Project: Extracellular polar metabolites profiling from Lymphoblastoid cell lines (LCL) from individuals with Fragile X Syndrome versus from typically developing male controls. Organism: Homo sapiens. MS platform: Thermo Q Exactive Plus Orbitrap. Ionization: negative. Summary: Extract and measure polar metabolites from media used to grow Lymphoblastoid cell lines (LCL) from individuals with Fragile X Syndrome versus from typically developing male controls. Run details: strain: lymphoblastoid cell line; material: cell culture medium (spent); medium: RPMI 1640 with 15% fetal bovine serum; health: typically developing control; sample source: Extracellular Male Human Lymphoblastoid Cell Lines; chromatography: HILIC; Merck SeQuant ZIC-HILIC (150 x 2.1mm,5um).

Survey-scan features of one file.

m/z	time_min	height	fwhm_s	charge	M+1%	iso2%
267.109	1.89	6.2e4	12	-	-	-
225.133	1.91	1.6e5	7	2	33	-
467.305	1.91	1.1e5	9	1	34	-
417.211	1.91	7.5e4	12	-	-	-
353.200	1.91	5.8e4	10	-	-	-
437.258	1.91	4.9e4	9	-	-	-
465.289	1.91	2.0e5	8	1	24	-
421.227	1.91	6.3e4	10	-	-	-
309.280	1.93	2.2e5	7	1	24	-
309.174	1.93	6.6e4	8	-	-	-
243.899	1.93	5.8e4	10	-	-	-
359.296	1.93	5.4e4	9	-	-	-
230.090	1.93	4.8e4	6	-	-	-
307.264	1.94	3.6e5	8	1	21	-
333.280	1.94	1.3e5	8	-	-	-
419.257	1.94	7.9e4	7	-	-	-
357.280	1.94	7.7e4	9	-	-	-
250.145	1.94	5.7e4	9	-	-	-
463.226	1.94	5.2e4	9	-	-	-
241.084	1.96	1.4e5	10	-	-	-
229.084	1.96	1.2e5	13	-	-	-
226.073	1.96	1.2e5	10	-	-	-
99.924	1.96	9.6e4	22	-	-	-
347.259	1.96	9.3e4	7	-	-	-
136.891	1.96	7.7e4	67	-	-	-
259.095	1.96	7.7e4	6	-	-	-
223.028	1.96	7.6e4	16	-	-	-
226.084	1.96	6.5e4	6	-	-	-
234.099	1.96	5.1e4	7	-	-	-
99.055	1.96	4.7e4	6	-	-	-
323.169	1.96	4.7e4	10	-	-	-
301.217	1.96	2.8e5	7	1	28	-
228.089	1.96	2.1e5	10	-	-	-
252.100	1.96	1.2e5	6	-	-	-
243.100	1.96	1.2e5	10	-	-	-
293.249	1.96	8.4e4	5	-	-	-
264.100	1.96	6.7e4	10	-	-	-
291.233	1.96	6.3e4	6	-	-	-
345.243	1.96	5.6e4	7	-	-	-
391.226	1.96	5.1e4	9	-	-	-
262.095	1.96	4.9e4	14	-	-	-
296.126	1.96	4.7e4	4	-	-	-
277.217	1.98	3.7e5	7	1	25	-
249.186	1.98	3.5e5	7	1	21	-
295.264	1.98	1.6e5	9	1	26	-
293.212	1.98	1.4e5	7	1	18	-
239.060	1.98	1.1e5	14	-	-	-
321.244	1.98	9.4e4	9	-	-	-
483.179	1.98	6.1e4	6	-	-	-
176.093	1.98	5.2e4	10	-	-	-
192.077	1.98	5.2e4	7	-	-	-
297.243	1.99	3.3e5	9	1	17	-
307.145	1.99	2.6e5	7	1	25	15
251.202	1.99	2.4e5	7	1	23	-
269.131	1.99	2.1e5	7	1	17	-
299.259	1.99	1.7e5	9	-	-	-
497.168	1.99	1.3e5	7	1	27	-
388.156	1.99	7.1e4	9	-	-	-
239.201	1.99	6.5e4	7	-	-	-
251.096	1.99	5.6e4	4	-	-	-
343.228	1.99	5.0e4	7	-	-	-
277.145	2.01	2.8e5	7	-	-	-
319.228	2.01	1.7e5	7	1	26	-
189.104	2.01	1.0e5	7	-	-	-
399.221	2.01	9.5e4	7	-	-	-
379.216	2.01	7.8e4	7	-	-	-
335.223	2.01	7.5e4	9	-	-	-
73.016	2.01	6.3e4	6	-	-	-
337.238	2.01	4.8e4	12	-	-	-
279.614	2.01	4.7e4	7	-	-	-
239.068	2.01	4.6e4	4	-	-	-
252.073	2.01	4.0e5	6	1	13	11
225.186	2.01	2.4e5	7	-	-	-
482.176	2.01	1.9e5	8	-	-	-
249.078	2.01	1.3e5	9	2	44	-
291.124	2.01	1.0e5	8	2	50	-
221.154	2.01	8.0e4	19	-	-	-
229.054	2.03	3.9e5	6	-	-	-
241.072	2.03	2.3e5	10	2	31	-
295.228	2.03	1.6e5	9	-	-	-
268.068	2.03	1.5e5	6	-	-	-
351.127	2.03	1.4e5	9	1	28	-
280.622	2.03	1.1e5	7	-	-	-
188.096	2.03	9.3e4	6	-	-	-
820.572	2.03	9.0e4	10	-	-	-
233.154	2.03	8.9e4	10	-	-	-
100.003	2.03	7.6e4	6	-	-	-
243.196	2.03	7.4e4	8	-	-	-
870.586	2.03	6.6e4	6	-	-	-
215.068	2.03	6.6e4	12	-	-	-
313.079	2.03	6.2e4	12	-	-	-
137.071	2.03	5.9e4	9	-	-	-
223.170	2.03	5.5e4	4	-	-	-
80.010	2.03	5.4e4	10	-	-	-
127.014	2.03	5.0e4	6	-	-	-
300.262	2.03	5.0e4	7	-	-	-
231.069	2.03	4.6e4	4	-	-	-
321.074	2.04	8.1e4	7	-	-	-
293.176	2.06	4.0e5	9	1	20	-
293.645	2.06	2.5e5	9	2	31	-
